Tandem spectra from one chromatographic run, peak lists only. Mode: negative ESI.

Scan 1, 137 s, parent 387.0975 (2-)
TALL [above 25% of base peak] | 149.008 165.040 297.046
MEDIUM [5-25%] | 54.167 89.041 133.693 211.390 213.516 264.984 281.016 299.026 349.270 396.223

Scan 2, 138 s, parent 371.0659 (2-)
TALL [above 25% of base peak] | 89.041 149.008 223.028
MEDIUM [5-25%] | 51.534 63.164 66.610 91.792 127.764 136.400 212.970 247.289 270.305

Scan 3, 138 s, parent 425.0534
TALL [above 25% of base peak] | 53.804 61.416 70.403 85.823 95.832 98.220 119.312 127.506 132.449 148.632 274.877 284.851

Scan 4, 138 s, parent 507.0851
TALL [above 25% of base peak] | 59.012 225.007
MEDIUM [5-25%] | 183.824 284.975

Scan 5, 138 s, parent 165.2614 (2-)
TALL [above 25% of base peak] | 149.008
MEDIUM [5-25%] | 74.989 150.008
SHORT [below 5%] | 91.021 93.000

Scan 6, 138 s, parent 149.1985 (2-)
TALL [above 25% of base peak] | 74.989 93.000 150.988
MEDIUM [5-25%] | 149.198 167.020

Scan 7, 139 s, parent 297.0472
TALL [above 25% of base peak] | 149.008 264.985 281.015 297.047
MEDIUM [5-25%] | 282.994
SHORT [below 5%] | 155.007 190.123

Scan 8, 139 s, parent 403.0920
TALL [above 25% of base peak] | 264.985 313.043
MEDIUM [5-25%] | 89.041 281.016 282.995 299.027 387.060
SHORT [below 5%] | 58.042

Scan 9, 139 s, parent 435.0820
TALL [above 25% of base peak] | 282.996 299.027
MEDIUM [5-25%] | 59.012 208.976 301.007 373.044 389.076
SHORT [below 5%] | 222.898 226.987 284.994 317.036

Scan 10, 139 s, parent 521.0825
TALL [above 25% of base peak] | 89.042 282.996 340.982 414.999 431.033 521.082
MEDIUM [5-25%] | 84.067 123.010 126.014 247.140 249.104 299.100

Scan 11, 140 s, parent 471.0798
TALL [above 25% of base peak] | 282.995 299.027
MEDIUM [5-25%] | 105.090 196.253 201.203 208.976 348.279 357.014 373.044 389.074 411.049

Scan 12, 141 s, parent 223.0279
TALL [above 25% of base peak] | 223.028
SHORT [below 5%] | 74.989 93.000 149.008 206.997

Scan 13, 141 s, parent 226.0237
TALL [above 25% of base peak] | 226.026
MEDIUM [5-25%] | 209.976
SHORT [below 5%] | 74.989 93.000 103.974 150.009 152.007

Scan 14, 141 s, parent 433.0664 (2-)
TALL [above 25% of base peak] | 59.012 357.015
MEDIUM [5-25%] | 53.188 54.123 60.479 67.680 68.395 145.684 157.702 173.457 225.008 252.358 282.996 373.046

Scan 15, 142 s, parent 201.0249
TALL [above 25% of base peak] | 59.012
MEDIUM [5-25%] | 159.014 201.025
SHORT [below 5%] | 157.035

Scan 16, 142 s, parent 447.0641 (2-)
TALL [above 25% of base peak] | 223.028 225.007 357.013
MEDIUM [5-25%] | 89.042 208.976
SHORT [below 5%] | 74.621 94.439 122.985 161.437 168.667 342.384

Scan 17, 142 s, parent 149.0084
TALL [above 25% of base peak] | 149.008
MEDIUM [5-25%] | 74.989 93.000

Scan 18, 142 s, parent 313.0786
TALL [above 25% of base peak] | 91.021 223.028
MEDIUM [5-25%] | 74.989 93.000 297.046
SHORT [below 5%] | 89.041

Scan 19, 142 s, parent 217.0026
TALL [above 25% of base peak] | 59.012 174.992
MEDIUM [5-25%] | 217.002
SHORT [below 5%] | 146.141 154.814 159.798

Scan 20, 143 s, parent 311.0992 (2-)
TALL [above 25% of base peak] | 89.041 279.038 311.099
MEDIUM [5-25%] | 54.644 77.774 84.965 108.397 149.009 221.049 223.027 223.396 234.875 288.094

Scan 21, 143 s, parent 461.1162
TALL [above 25% of base peak] | 89.041 281.016 371.066
MEDIUM [5-25%] | 282.995 339.004 355.035 445.086
SHORT [below 5%] | 116.982 138.952 242.895 364.086 375.022 427.052 461.115

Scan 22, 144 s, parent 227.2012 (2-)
TALL [above 25% of base peak] | 227.202
MEDIUM [5-25%] | 60.177 67.579 79.782 82.721 104.668 106.814 122.395 143.718 181.989 210.974 215.726 221.607

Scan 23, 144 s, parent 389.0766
TALL [above 25% of base peak] | 208.976 282.995 299.027
MEDIUM [5-25%] | 266.964 301.005
SHORT [below 5%] | 59.012 373.046

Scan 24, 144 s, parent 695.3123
TALL [above 25% of base peak] | 59.012
MEDIUM [5-25%] | 111.852 193.145 214.980 342.791 695.312

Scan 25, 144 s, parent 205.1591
TALL [above 25% of base peak] | 205.159
SHORT [below 5%] | 50.246 52.214 55.023 58.884 65.100 104.180 129.370 146.768

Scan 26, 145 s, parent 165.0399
TALL [above 25% of base peak] | 149.008
MEDIUM [5-25%] | 74.989 93.000 165.040
SHORT [below 5%] | 91.021

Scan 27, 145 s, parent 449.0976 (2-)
TALL [above 25% of base peak] | 268.943 282.995 299.027 342.962 358.991 377.005
MEDIUM [5-25%] | 89.042 208.976 225.007 340.982 360.975 373.046 389.075 433.013

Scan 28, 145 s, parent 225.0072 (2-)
TALL [above 25% of base peak] | 74.989 76.986 93.000 149.008 151.005 208.975 208.994 243.037
MEDIUM [5-25%] | 94.997 165.040

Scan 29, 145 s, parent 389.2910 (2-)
TALL [above 25% of base peak] | 208.976 282.995 299.026
MEDIUM [5-25%] | 266.964 300.027 301.005
SHORT [below 5%] | 59.012 149.009 283.996 317.037 373.046

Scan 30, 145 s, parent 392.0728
TALL [above 25% of base peak] | 210.973 284.993 285.993 300.026 301.025 302.026
MEDIUM [5-25%] | 56.047 209.977 269.963 283.994 376.044

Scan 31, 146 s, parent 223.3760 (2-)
TALL [above 25% of base peak] | 74.989 93.000 149.008 206.996
MEDIUM [5-25%] | 92.153 241.039

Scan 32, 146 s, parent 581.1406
TALL [above 25% of base peak] | 91.021 94.888 141.861 204.170 223.028 391.326 491.000

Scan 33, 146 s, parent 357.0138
TALL [above 25% of base peak] | 297.048 357.014
MEDIUM [5-25%] | 77.967 149.009

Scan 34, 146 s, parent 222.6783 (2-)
TALL [above 25% of base peak] | 74.989 93.000 149.009 206.997 241.039
MEDIUM [5-25%] | 59.966

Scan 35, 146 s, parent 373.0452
TALL [above 25% of base peak] | 91.021 282.995 357.014 373.045
MEDIUM [5-25%] | 89.042 93.000 225.007 266.964 358.994
SHORT [below 5%] | 74.990 223.027 225.027 284.976 301.006

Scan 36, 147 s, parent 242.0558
TALL [above 25% of base peak] | 226.026
MEDIUM [5-25%] | 224.028 225.025
SHORT [below 5%] | 91.021 92.020 93.017

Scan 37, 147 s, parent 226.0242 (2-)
TALL [above 25% of base peak] | 226.026
SHORT [below 5%] | 74.989 75.989 76.986 93.000 93.999 94.997 150.008 151.004 152.007 166.041 209.975 209.995 244.037

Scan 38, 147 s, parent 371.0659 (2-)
TALL [above 25% of base peak] | 89.041 149.008 223.028
MEDIUM [5-25%] | 55.652 110.393 303.293 312.411 351.072 371.064
SHORT [below 5%] | 62.977 71.060 141.266 144.778 248.791

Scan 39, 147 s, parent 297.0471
TALL [above 25% of base peak] | 149.008 264.985 297.047
MEDIUM [5-25%] | 281.016 282.994
SHORT [below 5%] | 66.891 74.989 99.902 168.932 223.029

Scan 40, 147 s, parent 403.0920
TALL [above 25% of base peak] | 264.985 313.042
MEDIUM [5-25%] | 89.041 281.015 282.996 299.027 301.006 387.062
SHORT [below 5%] | 165.003 222.992 297.011 315.022 339.005 403.090

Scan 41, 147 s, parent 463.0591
TALL [above 25% of base peak] | 89.041 373.009 373.064 463.059
MEDIUM [5-25%] | 56.982 91.038 166.976 281.017 282.959 283.014 340.983 447.082

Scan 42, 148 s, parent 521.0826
TALL [above 25% of base peak] | 89.041 111.887 282.996 290.893 299.000 340.983 386.129 431.034 521.082

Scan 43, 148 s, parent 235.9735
TALL [above 25% of base peak] | 59.012
MEDIUM [5-25%] | 162.917 191.984
SHORT [below 5%] | 66.068 121.127 165.206

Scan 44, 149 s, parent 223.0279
TALL [above 25% of base peak] | 223.028
SHORT [below 5%] | 74.989 93.000 149.008 206.997

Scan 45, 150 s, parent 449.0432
TALL [above 25% of base peak] | 225.008 227.005 268.943 342.962 358.992 377.004 449.043
MEDIUM [5-25%] | 208.977 223.028 282.995 299.027 301.794 340.981 416.982

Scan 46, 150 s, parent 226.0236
TALL [above 25% of base peak] | 226.026
SHORT [below 5%] | 74.989 75.989 76.986 93.000 94.997 150.008 151.005 187.062 188.030 209.976 209.995

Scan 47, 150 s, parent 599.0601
TALL [above 25% of base peak] | 418.960
MEDIUM [5-25%] | 491.000
SHORT [below 5%] | 53.358 78.550 83.558 93.655 100.028 117.182 131.288 295.399

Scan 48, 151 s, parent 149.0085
TALL [above 25% of base peak] | 149.009
MEDIUM [5-25%] | 74.989 93.000
SHORT [below 5%] | 65.013

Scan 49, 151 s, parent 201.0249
TALL [above 25% of base peak] | 59.012
MEDIUM [5-25%] | 157.034 159.014 201.025

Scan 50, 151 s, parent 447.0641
TALL [above 25% of base peak] | 223.028 225.007
MEDIUM [5-25%] | 89.041 208.976 243.019 357.014 447.065
SHORT [below 5%] | 59.012 88.872 91.020 142.843 193.203 266.963 347.412

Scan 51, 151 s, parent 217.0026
TALL [above 25% of base peak] | 59.012 174.992
MEDIUM [5-25%] | 217.003
SHORT [below 5%] | 132.981

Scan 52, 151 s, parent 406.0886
TALL [above 25% of base peak] | 267.983 314.044 315.042 316.041
MEDIUM [5-25%] | 89.041 266.982 284.017 285.817 302.025 390.058

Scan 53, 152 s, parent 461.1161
TALL [above 25% of base peak] | 89.041 281.016 371.066
MEDIUM [5-25%] | 282.995 339.003 355.035 445.085
SHORT [below 5%] | 223.028 264.984 299.026 357.014 461.116

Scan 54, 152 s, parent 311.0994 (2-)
TALL [above 25% of base peak] | 89.041 221.049 311.099
MEDIUM [5-25%] | 87.657 129.291 149.010 152.576 155.346 168.296 175.728 193.874 225.176 225.943 279.040

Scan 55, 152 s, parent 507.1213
TALL [above 25% of base peak] | 89.041 225.007 281.015 371.066
MEDIUM [5-25%] | 59.012 73.019 99.923 165.041 223.029 282.995 339.005 370.856 445.083 461.117

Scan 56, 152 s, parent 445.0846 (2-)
TALL [above 25% of base peak] | 89.041 355.035 445.085
MEDIUM [5-25%] | 282.995 339.004 357.014
SHORT [below 5%] | 264.985

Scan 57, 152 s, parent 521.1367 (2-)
TALL [above 25% of base peak] | 59.012 89.041 340.983 371.066
MEDIUM [5-25%] | 281.016 282.996 299.026 339.003 355.036 398.970 415.000 431.032 445.083 461.117

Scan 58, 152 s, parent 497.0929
TALL [above 25% of base peak] | 51.387 54.121 55.222 56.215 97.299 98.650 138.616 152.141 173.674 173.731 174.430 211.580 245.060 447.515

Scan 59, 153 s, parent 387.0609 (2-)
TALL [above 25% of base peak] | 89.041 149.009 165.040 297.048 299.027
MEDIUM [5-25%] | 64.505 79.401 119.308 120.218 147.091 241.851 264.985

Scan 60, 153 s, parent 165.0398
TALL [above 25% of base peak] | 149.008
MEDIUM [5-25%] | 74.989 165.040
SHORT [below 5%] | 91.021 93.000 150.008

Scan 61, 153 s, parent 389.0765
TALL [above 25% of base peak] | 208.976 282.995 299.026
MEDIUM [5-25%] | 266.964 301.006 373.045
SHORT [below 5%] | 59.012 281.015 317.038

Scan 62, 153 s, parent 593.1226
TALL [above 25% of base peak] | 89.041 340.981 593.123
MEDIUM [5-25%] | 143.956 163.061 188.936 196.090 415.003 431.034

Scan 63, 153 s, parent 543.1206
TALL [above 25% of base peak] | 89.041 371.066
MEDIUM [5-25%] | 271.100 281.016 321.051 321.699 339.003 353.891 413.019 445.087 461.117 502.900

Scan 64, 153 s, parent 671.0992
TALL [above 25% of base peak] | 491.000
MEDIUM [5-25%] | 67.893 104.133 152.068 177.045 207.219 298.061 665.662

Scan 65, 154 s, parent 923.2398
TALL [above 25% of base peak] | 89.041 371.066 461.116
MEDIUM [5-25%] | 281.016 282.995 299.027 339.003 355.035 445.085
SHORT [below 5%] | 389.078 593.124

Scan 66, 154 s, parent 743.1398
TALL [above 25% of base peak] | 89.041 490.999 563.039 653.091
MEDIUM [5-25%] | 92.075 162.960

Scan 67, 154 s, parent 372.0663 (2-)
TALL [above 25% of base peak] | 89.041 282.015
MEDIUM [5-25%] | 66.561 72.319 90.041 94.860 149.009 223.028 224.028 268.424 272.520 340.003 341.609 372.066

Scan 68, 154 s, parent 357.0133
TALL [above 25% of base peak] | 297.048 357.015
MEDIUM [5-25%] | 50.029 149.009 157.107 242.730

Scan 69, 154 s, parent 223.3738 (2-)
TALL [above 25% of base peak] | 74.989 93.000 149.009 206.996 241.038

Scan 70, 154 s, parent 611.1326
TALL [above 25% of base peak] | 89.042 340.983 415.006 431.032 521.081

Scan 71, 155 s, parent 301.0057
TALL [above 25% of base peak] | 210.956 282.995 284.997 301.006
MEDIUM [5-25%] | 57.083 68.010 123.952 202.828

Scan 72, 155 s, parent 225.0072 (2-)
TALL [above 25% of base peak] | 74.989 76.986 93.000 149.008 151.005 208.975 208.994 243.036
MEDIUM [5-25%] | 94.997

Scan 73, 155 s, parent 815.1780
TALL [above 25% of base peak] | 89.041 164.114 209.854 247.113 333.937 490.999 543.840 653.082 692.125 720.845 747.589
MEDIUM [5-25%] | 68.058

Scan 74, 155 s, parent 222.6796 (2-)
TALL [above 25% of base peak] | 74.989 93.000 149.009 206.997 241.039

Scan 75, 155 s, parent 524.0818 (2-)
TALL [above 25% of base peak] | 59.012 61.987 89.041 215.860 373.065 374.065 434.024 464.114 524.082
MEDIUM [5-25%] | 82.890 89.893 128.983 224.965 471.126

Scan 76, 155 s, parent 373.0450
TALL [above 25% of base peak] | 282.995 373.045
MEDIUM [5-25%] | 89.041 91.021 266.964 357.014
SHORT [below 5%] | 149.008 223.028 225.006 225.025 284.973 358.991

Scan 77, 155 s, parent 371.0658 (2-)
TALL [above 25% of base peak] | 89.041 223.028
MEDIUM [5-25%] | 149.009 281.016 339.005 371.067
SHORT [below 5%] | 70.300 155.417 277.924 282.995 283.100

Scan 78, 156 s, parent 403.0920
TALL [above 25% of base peak] | 264.984 313.042
MEDIUM [5-25%] | 89.041 212.971 239.819 281.016 282.995 291.193 297.012 299.026 306.779 387.059
SHORT [below 5%] | 63.908

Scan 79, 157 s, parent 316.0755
TALL [above 25% of base peak] | 91.021 93.018
MEDIUM [5-25%] | 74.989 92.019 92.024 93.000 93.024 93.999 94.997 224.029
SHORT [below 5%] | 71.914 75.989

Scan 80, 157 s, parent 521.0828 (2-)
TALL [above 25% of base peak] | 59.012 89.041 340.983 371.066
MEDIUM [5-25%] | 281.016 282.996 299.026 339.003 355.035 415.001 431.033 445.085 461.117 521.083

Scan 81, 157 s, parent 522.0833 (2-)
TALL [above 25% of base peak] | 59.012 89.041 341.983 371.066 372.067 522.084
MEDIUM [5-25%] | 282.016 283.996 299.027 300.027 340.984 432.032 446.086 462.116

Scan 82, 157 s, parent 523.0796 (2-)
TALL [above 25% of base peak] | 59.012 89.041 342.978 373.063 433.025 523.082
MEDIUM [5-25%] | 281.014 283.016 284.994 371.065 372.067 447.085 451.023 463.117

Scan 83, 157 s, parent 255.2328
TALL [above 25% of base peak] | 255.233
SHORT [below 5%] | 81.911

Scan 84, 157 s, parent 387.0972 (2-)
TALL [above 25% of base peak] | 149.009 165.040 297.047
MEDIUM [5-25%] | 74.989 89.041 91.021 93.000 264.985 281.016 299.027
SHORT [below 5%] | 121.533 156.429 211.814 232.438

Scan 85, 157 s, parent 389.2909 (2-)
TALL [above 25% of base peak] | 208.976 282.995 299.026
MEDIUM [5-25%] | 59.012 149.008 266.964 300.028 301.005 373.043
SHORT [below 5%] | 89.041 165.040 281.018 283.996 317.038

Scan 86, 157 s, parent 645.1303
TALL [above 25% of base peak] | 58.485 116.384 118.927 200.865 599.447

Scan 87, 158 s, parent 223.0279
TALL [above 25% of base peak] | 223.028
MEDIUM [5-25%] | 74.989
SHORT [below 5%] | 93.000 149.008 206.998

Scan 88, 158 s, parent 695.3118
TALL [above 25% of base peak] | 59.012
MEDIUM [5-25%] | 136.917 182.191 386.923 683.889

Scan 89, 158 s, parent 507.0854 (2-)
TALL [above 25% of base peak] | 89.041 225.007 371.066
MEDIUM [5-25%] | 59.012 243.018 281.016 282.995 299.026 339.002 355.035 416.980 445.087 461.117
SHORT [below 5%] | 223.028

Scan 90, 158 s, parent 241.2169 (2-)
TALL [above 25% of base peak] | 225.025
MEDIUM [5-25%] | 91.021 223.028
SHORT [below 5%] | 93.000 93.018 224.028 226.026 243.036

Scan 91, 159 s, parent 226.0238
TALL [above 25% of base peak] | 226.026
SHORT [below 5%] | 74.989 75.989 93.000 94.997 150.008 151.006 209.976 209.995 219.277

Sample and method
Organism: Homo sapiens
Mass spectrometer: Thermo Scientific Q Exactive Orbitrap
Material: cerebrospinal fluid
Clinical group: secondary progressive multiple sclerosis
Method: lipidomics negative mode
Treatment: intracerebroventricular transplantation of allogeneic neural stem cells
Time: 12 months after transplantation
This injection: time group: FU12
Dataset: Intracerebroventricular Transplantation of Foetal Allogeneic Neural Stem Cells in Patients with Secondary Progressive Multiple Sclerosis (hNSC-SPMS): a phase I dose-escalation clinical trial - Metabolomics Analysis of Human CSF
